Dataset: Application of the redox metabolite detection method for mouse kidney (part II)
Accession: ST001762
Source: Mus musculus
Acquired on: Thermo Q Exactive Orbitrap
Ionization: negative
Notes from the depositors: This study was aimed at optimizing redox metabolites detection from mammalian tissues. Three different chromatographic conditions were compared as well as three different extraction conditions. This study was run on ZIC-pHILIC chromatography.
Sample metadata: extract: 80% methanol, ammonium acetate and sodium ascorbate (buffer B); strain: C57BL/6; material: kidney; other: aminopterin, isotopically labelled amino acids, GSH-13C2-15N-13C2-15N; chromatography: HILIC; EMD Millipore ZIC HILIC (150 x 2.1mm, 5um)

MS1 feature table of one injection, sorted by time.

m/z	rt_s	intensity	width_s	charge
334.110	480	8.0e4	4	-
366.982	480	7.4e4	4	-
318.142	480	7.2e4	4	-
249.149	482	1.4e5	12	-
330.132	482	1.4e5	7	-
425.077	482	9.8e4	6	-
344.036	482	9.3e4	4	-
194.986	483	3.7e5	24	-
368.158	483	3.1e5	8	1
391.001	483	2.3e5	12	-
287.125	483	2.2e5	11	-
259.130	483	2.0e5	12	-
419.091	483	1.9e5	7	-
261.150	483	1.7e5	27	-
300.120	483	1.3e5	4	-
353.005	483	1.2e5	4	-
378.098	483	1.1e5	4	-
275.041	483	1.0e5	4	-
254.033	483	8.9e4	4	-
239.104	483	8.3e4	3	-
445.052	483	7.4e4	4	-
346.118	483	7.1e4	4	-
309.014	484	7.8e4	6	-
272.070	485	4.1e5	16	1
294.052	485	3.1e5	16	-
301.104	485	2.4e5	15	-
332.147	485	1.4e5	12	1
302.107	485	1.2e5	4	-
377.124	485	9.3e4	7	-
404.559	485	8.4e4	4	-
279.032	486	1.5e5	10	-
120.012	486	4.2e5	12	-
135.072	486	3.1e5	13	-
282.061	486	1.7e5	6	-
211.909	486	1.3e5	7	-
246.057	486	1.0e5	4	-
252.944	486	9.4e4	4	-
246.118	486	8.4e4	4	-
269.248	486	8.2e4	4	-
309.063	486	7.5e4	4	-
341.147	488	6.0e5	16	1
134.989	488	2.2e5	7	-
351.008	488	1.8e5	10	-
219.012	488	1.6e5	13	-
250.947	488	1.2e5	11	-
393.116	488	9.1e4	9	-
223.028	488	8.4e4	4	-
303.002	488	7.6e4	7	-
355.125	488	7.1e4	15	-
157.012	489	5.8e5	26	-
403.063	489	1.6e5	9	-
241.217	489	1.6e5	27	-
157.087	489	1.5e5	43	-
386.140	489	1.5e5	10	1
451.069	489	1.4e5	9	-
349.039	489	8.4e4	7	-
320.129	489	7.4e4	4	-
238.007	491	2.5e5	13	-
296.952	491	2.2e5	13	-
202.943	491	1.4e5	19	-
235.170	491	1.2e5	27	1
335.043	491	1.1e5	15	-
298.948	491	9.1e4	7	-
182.964	491	8.8e4	28	-
269.248	491	8.7e4	3	-
363.160	491	8.7e4	4	-
243.099	491	8.3e4	5	-
253.093	491	7.7e4	19	-
123.902	492	3.8e5	65	-
114.031	492	1.3e5	10	-
170.833	492	1.0e5	9	-
135.012	492	9.4e4	4	-
294.179	492	8.0e4	20	-
257.078	492	7.8e4	9	-
334.992	494	4.7e5	14	1
273.109	494	2.6e5	13	1
312.168	494	2.5e5	12	1
316.981	494	2.0e5	13	-
315.056	494	1.5e5	10	1
437.026	494	1.4e5	14	1
333.995	494	1.4e5	8	-
324.058	494	1.3e5	19	-
136.863	494	1.2e5	13	-
316.068	494	8.6e4	10	3
258.109	494	8.4e4	4	-
217.035	494	7.5e4	12	-
281.051	495	3.6e5	12	-
134.047	495	2.2e5	16	-
293.074	495	1.4e5	12	-
214.995	495	1.1e5	10	-
144.111	495	9.4e4	39	-
594.063	496	1.5e5	10	1
324.099	497	5.9e5	12	-
308.995	497	3.0e5	12	1
274.130	497	2.5e5	11	1
228.993	497	1.5e5	12	-
341.093	497	1.3e5	15	-
574.086	497	1.2e5	14	1
220.008	497	1.2e5	13	-
348.124	497	1.2e5	9	-
179.019	497	1.1e5	15	-
197.004	497	1.1e5	12	-
160.950	497	7.2e4	15	-
154.087	497	7.2e4	22	-
303.120	498	1.1e5	15	-
317.109	498	4.7e5	12	1
372.124	498	3.7e5	12	1
327.057	498	2.8e5	19	-
202.036	498	2.2e5	19	-
144.975	498	1.7e5	28	-
163.062	498	1.1e5	28	-
166.975	498	1.0e5	9	-
96.985	498	7.9e4	22	-
348.088	498	7.8e4	12	-
282.252	498	7.2e4	12	-
199.001	500	2.0e5	15	-
116.072	500	1.4e5	22	-
345.104	500	1.3e5	15	1
97.004	500	9.2e4	13	-
244.167	500	8.7e4	15	-
258.921	500	7.5e4	9	-
208.935	501	2.6e5	16	-
315.396	501	1.8e5	4	-
156.943	501	1.4e5	18	-
210.932	501	1.3e5	12	-
190.036	501	1.3e5	30	-
243.046	501	9.9e4	7	-
198.954	501	8.4e4	19	-
172.958	503	5.1e5	21	-
320.092	503	4.1e5	15	-
226.996	503	4.0e5	17	1
203.054	503	3.0e5	16	-
154.947	503	1.0e5	16	-
242.034	503	9.1e4	12	-
359.158	503	8.7e4	19	-
140.978	503	8.2e4	18	-
244.067	503	7.4e4	8	-
288.120	504	5.7e5	13	-
371.137	504	1.6e5	10	1
188.939	504	1.6e5	15	-
259.166	504	7.3e4	15	-
173.958	504	7.0e4	12	-
289.141	505	1.7e5	12	-
122.968	505	1.7e5	19	-
285.046	505	1.5e5	15	-
236.078	505	1.1e5	6	-
289.124	505	8.8e4	12	-
228.932	505	8.2e4	16	-
135.971	507	4.5e5	53	-
96.977	507	2.4e5	10	-
174.041	507	1.9e5	24	-
135.025	507	1.4e5	15	-
290.088	507	1.4e5	15	1
125.900	507	1.0e5	6	-
155.108	507	7.6e4	22	-
376.137	508	3.1e5	15	1
90.971	508	4.0e5	50	-
284.125	508	3.2e5	20	-
275.041	508	3.0e5	27	-
236.023	508	2.8e5	15	-
111.009	508	1.3e5	16	-
216.088	508	8.7e4	13	-
264.018	508	8.0e4	14	-
166.023	508	7.4e4	13	-
232.094	508	7.1e4	15	-
158.046	508	7.0e4	10	-
369.121	510	6.3e5	12	-
315.093	510	6.9e5	23	1
155.994	510	4.4e5	22	-
368.125	510	1.6e5	12	-
375.115	510	1.5e5	29	-
99.009	510	1.5e5	9	-
105.936	510	8.0e4	31	-
127.999	510	7.3e4	10	-
275.054	511	2.0e5	19	1
419.179	511	4.7e5	10	1
141.980	511	3.4e5	21	-
198.088	511	2.3e5	15	-
176.057	511	1.2e5	18	-
370.125	511	1.2e5	12	1
125.900	511	1.1e5	13	-
368.158	511	1.1e5	5	-
161.009	511	1.1e5	34	-
209.030	511	1.1e5	33	-
350.073	511	9.8e4	13	-
359.194	511	9.7e4	8	1
353.072	511	7.1e4	7	-
175.061	513	1.3e5	16	-
321.118	513	8.1e4	9	-
397.117	513	7.5e4	7	-
321.050	514	8.1e4	12	-
300.076	514	1.3e5	16	-
140.988	514	1.0e5	10	-
172.073	514	9.8e4	16	-
203.104	516	6.5e5	15	-
237.099	516	1.5e5	6	-
233.030	516	1.3e5	27	-
273.146	516	1.0e5	4	-
195.041	517	2.5e5	9	-
427.127	517	2.0e5	19	-
200.054	517	1.7e5	12	-
339.200	517	1.1e5	15	-
383.168	517	9.6e4	9	-
369.152	517	8.0e4	9	-
227.071	517	7.6e4	6	-
141.017	519	5.7e5	22	-
153.017	519	3.4e5	25	-
218.033	519	3.0e5	24	-
146.046	519	2.9e5	18	-
299.025	519	2.3e5	17	-
300.120	519	2.1e5	12	-
265.148	519	2.0e5	27	-
239.077	519	1.5e5	4	-
464.096	519	1.3e5	13	-
307.084	519	1.3e5	8	-
239.140	519	9.6e4	18	-
211.070	519	8.1e4	7	-
319.134	519	7.5e4	10	-
191.067	520	3.9e5	19	-
96.977	520	3.5e5	110	-
103.999	520	2.9e5	47	-
177.041	520	2.7e5	18	-
123.061	520	2.6e5	15	-
185.112	520	2.5e5	47	-
111.009	520	1.7e5	4	-
159.066	520	1.7e5	21	-
156.982	520	1.5e5	12	-
309.102	520	1.5e5	12	-
83.011	520	1.2e5	7	-
349.144	520	9.8e4	12	-
153.020	520	9.4e4	19	-
284.032	520	9.0e4	4	-
381.102	520	9.0e4	9	-
365.157	520	7.9e4	6	-
212.054	520	7.8e4	9	-
87.009	522	6.2e5	45	-
463.093	522	5.8e5	16	-
279.053	522	3.8e5	6	-
176.044	522	3.1e5	15	-
361.007	522	3.1e5	19	-
303.125	522	2.8e5	13	1
277.033	522	2.4e5	6	-
83.014	522	1.9e5	16	-
99.009	522	1.8e5	9	-
306.100	522	1.3e5	10	1
228.999	522	1.3e5	3	-
394.147	522	1.1e5	6	-
190.092	522	1.0e5	16	-
270.003	522	9.1e4	4	-
611.112	522	9.0e4	10	-
142.998	522	8.6e4	13	-
274.104	522	8.5e4	18	-
258.047	522	8.0e4	7	-
503.142	522	7.4e4	10	-
318.131	523	5.0e5	12	-
195.060	523	4.1e5	15	-
282.034	523	3.6e5	13	-
195.058	523	2.7e5	15	-
237.124	523	2.6e5	42	-
166.044	523	1.7e5	16	-
196.984	523	1.7e5	47	-
473.239	523	1.6e5	9	-
162.049	523	1.6e5	28	-
273.073	523	1.4e5	13	-
439.149	523	1.3e5	11	-
370.113	523	1.2e5	11	-
411.062	523	1.0e5	4	-
246.016	523	1.0e5	10	-
686.604	523	1.0e5	4	-
419.067	523	9.3e4	24	-
120.012	523	9.0e4	6	-
426.130	523	8.8e4	10	-
555.155	523	8.6e4	12	-
125.900	523	8.5e4	7	-
250.145	523	7.5e4	10	-
322.083	525	5.5e5	21	-
155.059	525	2.7e5	12	-
125.024	525	2.4e5	21	-
273.007	525	2.0e5	10	-
445.083	525	2.0e5	12	-
73.793	525	1.8e5	13	-
93.035	525	1.7e5	43	-
311.169	525	1.6e5	33	-
304.140	525	9.3e4	4	-
339.074	525	8.9e4	7	-
408.162	525	7.7e4	6	-
366.056	525	7.7e4	7	-
349.162	525	7.7e4	6	-
466.590	525	7.6e4	9	2
340.113	525	7.2e4	4	-
237.061	525	7.1e4	4	-
149.046	526	6.1e5	28	-
305.064	526	6.0e5	8	-
421.587	526	4.8e5	10	2
460.107	526	3.5e5	7	2
288.120	526	3.3e5	13	1
353.090	526	3.2e5	11	-
462.097	526	1.9e5	10	-
111.009	526	1.5e5	15	-
205.052	526	1.5e5	24	-
73.792	526	1.4e5	15	-
307.114	526	1.4e5	6	-
74.025	526	1.4e5	16	-
133.087	526	9.2e4	10	-
352.093	526	9.1e4	10	-
386.159	526	9.0e4	7	-
224.083	526	7.8e4	4	-
271.102	526	7.4e4	3	-
353.073	526	7.1e4	9	-
275.023	526	7.0e4	6	-
610.611	527	1.2e5	13	-
310.115	528	6.0e5	7	1
365.052	528	3.9e5	8	-
185.020	528	3.1e5	15	-
193.072	528	2.7e5	25	-
212.065	528	2.4e5	9	-
283.114	528	2.3e5	6	-
113.036	528	2.2e5	16	-
211.084	528	1.9e5	13	-
385.116	528	1.6e5	6	-
138.020	528	1.4e5	6	-
72.993	528	1.4e5	19	-
274.177	528	1.3e5	5	-
417.188	528	1.3e5	14	-
229.988	528	1.2e5	13	-
324.058	528	1.2e5	9	-
454.241	528	1.0e5	7	-
406.737	528	1.0e5	13	-
360.088	528	9.2e4	9	-
189.077	528	7.4e4	6	-
546.172	529	5.3e5	14	-
227.992	529	3.1e5	18	-
343.137	529	2.5e5	10	-
310.724	529	2.1e5	8	3
78.959	529	2.1e5	6	-
277.059	529	1.8e5	10	-
250.039	529	1.7e5	13	-
156.030	529	1.7e5	15	-
224.065	529	1.3e5	7	-
282.065	529	1.3e5	13	-
205.160	529	1.2e5	41	-
312.130	529	9.5e4	7	-
291.120	529	9.0e4	4	-
181.060	529	7.3e4	6	-
114.028	531	3.4e5	28	-
216.051	531	3.3e5	16	-
96.969	531	2.8e5	7	-
228.064	531	1.9e5	13	-
357.142	531	1.8e5	12	-
145.051	531	1.3e5	7	-
588.658	531	9.9e4	4	-
176.056	531	9.7e4	10	-
298.036	531	8.3e4	4	-
285.065	531	8.0e4	4	-
409.147	531	7.6e4	6	-
296.025	532	3.0e5	13	1
95.014	532	4.8e5	34	-
124.002	532	4.3e5	7	-
311.129	532	3.9e5	10	-
234.697	532	2.0e5	3	-
342.133	532	1.8e5	4	-
474.093	532	1.4e5	11	-
275.125	532	1.3e5	10	-
551.131	532	1.0e5	4	-
378.134	532	1.0e5	10	-
322.095	532	8.7e4	4	-
239.060	532	8.6e4	4	-
265.010	532	7.8e4	4	-
534.161	532	7.7e4	4	-
354.073	532	7.6e4	4	-
397.116	532	7.6e4	10	-
240.099	532	7.0e4	3	-
511.102	534	5.1e5	12	-
79.957	534	4.5e5	6	-
234.008	534	4.1e5	16	-
362.078	534	3.7e5	11	-
177.029	534	3.6e5	25	-
263.071	534	3.1e5	10	-
259.105	534	2.8e5	12	-
292.072	534	2.6e5	10	-
306.067	534	2.3e5	10	-
383.551	534	2.2e5	9	-
257.114	534	1.9e5	13	-
230.077	534	1.3e5	4	-
372.134	534	1.1e5	4	-
256.081	534	9.8e4	4	-
254.989	534	9.1e4	4	-
236.978	534	8.1e4	6	-
444.145	534	7.8e4	7	-
115.076	535	5.4e5	139	-
411.165	535	3.7e5	3	1
219.004	535	3.3e5	4	-
87.045	535	3.2e5	65	-
317.120	535	2.6e5	10	-
393.536	535	2.2e5	4	-
80.965	535	2.0e5	47	-
93.035	535	1.8e5	9	-
255.366	535	1.7e5	4	-
472.582	535	1.4e5	9	-
98.007	535	1.3e5	6	-
